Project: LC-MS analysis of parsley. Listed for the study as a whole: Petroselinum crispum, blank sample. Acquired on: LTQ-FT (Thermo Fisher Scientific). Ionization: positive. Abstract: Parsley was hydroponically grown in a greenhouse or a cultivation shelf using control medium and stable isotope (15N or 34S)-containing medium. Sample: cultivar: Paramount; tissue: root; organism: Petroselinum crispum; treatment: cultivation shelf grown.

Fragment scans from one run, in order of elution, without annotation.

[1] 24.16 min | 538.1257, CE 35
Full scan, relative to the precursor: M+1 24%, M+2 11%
231.1402[6.6]
306.1271[10.4]
317.1491[6.3]
334.0469[100.0]
409.1391[74.1]
520.2269[10.8]

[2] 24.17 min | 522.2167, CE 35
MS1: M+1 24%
165.0234[12.7]
166.0175[5.9]
181.9967[100.0]
183.1218[45.7]
315.0741[5.3]
390.1921[9.5]
391.2996[7.8]

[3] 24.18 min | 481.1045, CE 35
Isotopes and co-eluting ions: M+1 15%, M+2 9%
352.1483[100.0]
463.2275[6.7]

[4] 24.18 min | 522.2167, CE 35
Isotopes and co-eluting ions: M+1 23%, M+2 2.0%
165.0390[19.6]
182.0702[100.0]
314.1509[3.2]
390.2589[7.4]

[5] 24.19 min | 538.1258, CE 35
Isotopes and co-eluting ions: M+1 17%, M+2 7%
231.1000[7.8]
306.1182[12.6]
317.0182[5.1]
334.0630[100.0]
409.0858[73.9]
520.3231[10.9]

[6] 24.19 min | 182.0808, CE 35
136.0133[24.3]
164.9858[100.0]

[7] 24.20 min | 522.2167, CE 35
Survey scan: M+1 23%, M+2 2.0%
165.0153[17.5]
166.0259[14.6]
181.9892[100.0]
183.0084[64.5]
390.1044[4.1]
393.3195[3.2]
505.0386[5.9]

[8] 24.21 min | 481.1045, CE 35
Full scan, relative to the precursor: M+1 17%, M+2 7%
352.1229[100.0]
463.2139[7.2]

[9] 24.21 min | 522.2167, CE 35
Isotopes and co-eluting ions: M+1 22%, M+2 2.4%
165.0535[18.9]
182.0494[100.0]
314.2718[4.2]
390.2341[5.5]

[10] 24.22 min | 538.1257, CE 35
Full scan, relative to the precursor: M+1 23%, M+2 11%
231.1772[6.6]
306.1259[12.7]
317.0419[5.0]
334.0528[100.0]
409.1002[72.7]
520.2429[12.1]

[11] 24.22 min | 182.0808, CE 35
135.9867[23.5]
164.9819[100.0]

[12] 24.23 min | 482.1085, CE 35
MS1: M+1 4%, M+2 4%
352.1219[100.0]
353.1296[18.7]
463.1845[6.7]

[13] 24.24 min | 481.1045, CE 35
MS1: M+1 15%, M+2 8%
352.1451[100.0]
463.2029[6.3]

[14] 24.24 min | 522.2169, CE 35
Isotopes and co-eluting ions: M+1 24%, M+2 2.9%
164.9523[18.8]
182.1099[100.0]
314.1862[3.1]
390.3089[5.1]

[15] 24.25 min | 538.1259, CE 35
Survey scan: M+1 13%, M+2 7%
231.0703[6.0]
306.0708[12.2]
317.1217[6.2]
334.0668[100.0]
409.0979[69.3]
520.2459[10.5]

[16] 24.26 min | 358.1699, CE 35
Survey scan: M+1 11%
114.9971[4.7]
196.1652[8.0]
209.0116[7.2]
241.0114[3.2]
258.0860[6.7]
258.9601[29.7]
276.7126[3.0]
294.2612[11.4]
295.0506[100.0]
340.3725[45.3]
340.9945[21.1]

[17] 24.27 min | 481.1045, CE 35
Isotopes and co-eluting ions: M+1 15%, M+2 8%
352.1194[100.0]
463.2275[8.0]

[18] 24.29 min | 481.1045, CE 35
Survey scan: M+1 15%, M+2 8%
352.1369[100.0]
353.1781[14.6]
463.2238[6.1]

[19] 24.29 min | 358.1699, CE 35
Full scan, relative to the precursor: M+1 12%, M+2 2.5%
114.9784[5.1]
150.0143[3.2]
162.9297[3.0]
196.1741[13.8]
208.8870[12.5]
258.2448[10.9]
258.9889[23.6]
293.8823[10.2]
294.9156[100.0]
339.2994[4.3]
340.3192[38.2]
340.9801[32.0]

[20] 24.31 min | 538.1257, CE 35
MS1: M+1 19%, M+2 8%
231.1456[6.9]
306.1508[11.0]
317.0595[5.8]
334.0638[100.0]
409.1649[71.0]
520.2684[11.0]

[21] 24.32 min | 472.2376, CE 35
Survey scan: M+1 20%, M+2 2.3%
174.1646[14.8]
179.1540[4.2]
209.0823[9.1]
226.1308[8.4]
226.8007[3.5]
243.9633[9.4]
245.9788[3.5]
258.7353[13.5]
264.1577[100.0]
265.2579[4.0]
277.1207[5.4]
295.0207[30.5]
339.7915[7.5]
343.1329[7.5]
377.9837[6.5]
380.1836[4.1]
400.4272[3.3]
426.1144[13.7]
431.1405[7.2]
436.2189[4.0]
436.9367[3.5]
454.5465[30.0]

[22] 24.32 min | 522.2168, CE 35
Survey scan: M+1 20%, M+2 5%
164.9480[18.1]
182.1188[100.0]
359.3043[3.7]
390.2769[3.4]

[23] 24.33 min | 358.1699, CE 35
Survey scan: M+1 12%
115.0650[10.7]
150.1330[3.3]
196.1177[20.8]
208.9028[14.7]
240.9927[4.4]
258.9627[26.6]
276.7714[3.3]
294.3337[21.7]
295.0568[100.0]
339.1235[4.5]
340.0067[16.0]
340.7106[72.9]

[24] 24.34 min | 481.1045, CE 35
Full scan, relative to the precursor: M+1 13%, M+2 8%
352.1234[100.0]
463.2921[7.3]

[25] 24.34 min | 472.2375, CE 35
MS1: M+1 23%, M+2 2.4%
174.1082[8.9]
208.9113[3.3]
244.1600[7.8]
264.0296[100.0]
264.7561[3.1]
294.3633[5.8]
295.0262[21.0]
339.9204[9.9]
426.3311[9.2]
430.2537[3.3]
436.1563[4.4]
453.8023[9.2]
454.5442[9.3]

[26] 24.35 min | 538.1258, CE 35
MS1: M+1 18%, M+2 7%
231.1181[6.7]
306.0953[11.3]
317.1681[5.5]
334.1157[100.0]
409.0877[71.9]
520.2161[10.4]

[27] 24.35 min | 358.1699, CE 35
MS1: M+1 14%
115.0351[6.1]
196.1743[13.5]
208.9290[10.7]
258.1071[4.0]
258.8649[31.8]
294.8591[100.0]
340.1107[23.7]
340.8843[37.2]

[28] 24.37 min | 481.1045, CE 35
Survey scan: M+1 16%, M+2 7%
352.0852[100.0]
463.2463[7.8]

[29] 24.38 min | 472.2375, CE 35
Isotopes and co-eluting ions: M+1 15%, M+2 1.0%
174.1073[13.2]
241.1533[7.6]
259.2441[10.6]
264.1158[100.0]
295.1357[31.2]
339.8765[15.9]
341.0826[4.9]
412.1676[6.0]
426.3542[4.0]
430.0508[6.8]
454.3979[17.7]

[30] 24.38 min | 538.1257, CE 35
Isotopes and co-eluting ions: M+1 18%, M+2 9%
231.0317[6.9]
306.1486[12.2]
317.1597[5.7]
334.0518[100.0]
409.1107[74.0]
520.2089[9.2]
